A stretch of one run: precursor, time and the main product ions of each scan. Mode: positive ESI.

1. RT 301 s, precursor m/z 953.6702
30-100% at m/z 953.682 953.673.
0-10% at m/z 860.665 770.791 726.725.

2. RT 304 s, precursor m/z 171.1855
30-100% at m/z 171.187 171.182 93.058 89.072 72.045 55.061 55.053.

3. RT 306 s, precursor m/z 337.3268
30-100% at m/z 337.332 320.308 59.066.
10-30% at m/z 320.293.

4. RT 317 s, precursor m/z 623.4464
30-100% at m/z 623.450 623.439.
0-10% at m/z 563.237 561.950 541.265 517.982 507.424 184.069.

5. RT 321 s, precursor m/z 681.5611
30-100% at m/z 681.564 681.553 681.545 681.523 681.512 681.501 681.490 681.483.
10-30% at m/z 682.006 681.995 681.984 681.589 681.475.
0-10% at m/z 681.874 681.781 681.449.

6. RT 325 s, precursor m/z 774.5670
30-100% at m/z 774.577 774.569 774.561 756.567 756.559 756.551 756.543 756.524.
10-30% at m/z 757.612 756.532.

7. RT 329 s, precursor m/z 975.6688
30-100% at m/z 975.682 975.674.
0-10% at m/z 913.917 913.802 913.623 884.830 871.824 59.073.

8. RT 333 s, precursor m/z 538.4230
30-100% at m/z 538.425 538.418.
10-30% at m/z 521.125 505.119 505.104 283.054 281.059.

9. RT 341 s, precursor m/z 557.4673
30-100% at m/z 557.474 548.888 59.071.

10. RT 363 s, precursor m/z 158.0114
30-100% at m/z 158.012 98.980 98.976.
10-30% at m/z 98.984.
0-10% at m/z 126.963 54.988.

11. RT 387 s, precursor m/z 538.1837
30-100% at m/z 538.183.
10-30% at m/z 521.122 505.104 283.049.
0-10% at m/z 209.188.

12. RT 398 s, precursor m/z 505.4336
30-100% at m/z 505.436 505.430 447.390 447.384 447.378 165.089.
10-30% at m/z 447.369 429.370 165.094 59.070 59.061.

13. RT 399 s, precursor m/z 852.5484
30-100% at m/z 852.554 852.537.
0-10% at m/z 835.540 184.073.

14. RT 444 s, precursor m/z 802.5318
30-100% at m/z 802.542 802.534 802.526.
0-10% at m/z 781.583 523.365.

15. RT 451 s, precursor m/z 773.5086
30-100% at m/z 773.510 773.498.
0-10% at m/z 770.522.

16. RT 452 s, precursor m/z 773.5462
30-100% at m/z 773.620 773.612 773.553 773.541 773.525 773.514 773.502 773.490 773.482 773.474.
10-30% at m/z 773.628 773.600 773.569 773.561.
0-10% at m/z 773.278.

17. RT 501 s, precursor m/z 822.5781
30-100% at m/z 822.586 822.578 822.566 764.549 764.538.
10-30% at m/z 768.555 764.495.

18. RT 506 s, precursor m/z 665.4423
30-100% at m/z 665.448 665.441.
0-10% at m/z 647.752 644.226 621.884 607.375 605.761 605.177 589.455 559.742 543.024 479.073 440.876 184.073 59.061.

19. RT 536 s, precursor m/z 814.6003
30-100% at m/z 814.611 814.603 814.595 756.562 756.543 756.527 756.516.

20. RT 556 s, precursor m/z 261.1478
30-100% at m/z 244.158 244.076 242.978 233.119 226.218 201.059 200.973 187.113 175.029 69.041.

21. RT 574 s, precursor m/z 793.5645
30-100% at m/z 793.571 793.559.
10-30% at m/z 785.603 785.595 785.583 785.567 780.558 780.550 780.534.

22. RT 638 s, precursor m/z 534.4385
30-100% at m/z 534.442 534.432 517.428 517.419 517.412 517.406 517.393.
10-30% at m/z 517.435 517.383 331.202 330.213 143.016.
0-10% at m/z 517.361.

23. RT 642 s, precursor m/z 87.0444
30-100% at m/z 87.047 70.033.
10-30% at m/z 70.040 69.037 59.067 59.061 59.051.

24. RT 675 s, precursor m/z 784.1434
30-100% at m/z 782.559 760.578 758.619 184.077 184.072.

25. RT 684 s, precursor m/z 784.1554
30-100% at m/z 184.075.
10-30% at m/z 765.585 760.577 124.997.

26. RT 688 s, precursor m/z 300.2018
30-100% at m/z 300.203 300.198 283.178 283.173.
10-30% at m/z 177.115 133.089.
0-10% at m/z 284.723 283.306 283.280 283.256 283.237 140.957 89.058 73.071.

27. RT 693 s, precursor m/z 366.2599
30-100% at m/z 366.262 88.119 88.115 88.113.
0-10% at m/z 324.192 88.065.

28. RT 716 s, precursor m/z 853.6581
30-100% at m/z 853.668 853.660 795.632 795.620 795.612 795.600 795.588 795.576.

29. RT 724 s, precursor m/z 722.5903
30-100% at m/z 722.590 722.583.
0-10% at m/z 184.060 59.064.

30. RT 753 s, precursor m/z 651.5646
30-100% at m/z 651.569 651.558.
10-30% at m/z 59.068 59.061.
0-10% at m/z 591.360 563.978 548.931 478.980 411.909 387.745 355.800 261.994 59.077.

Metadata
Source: Homo sapiens
Preparation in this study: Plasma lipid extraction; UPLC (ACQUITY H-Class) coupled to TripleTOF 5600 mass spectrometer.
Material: plasma
Clinical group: healthy control
Study: Comparable plasma lipid changes in patients with high-grade cervical intraepithelial neoplasia and patients with cervical cancer
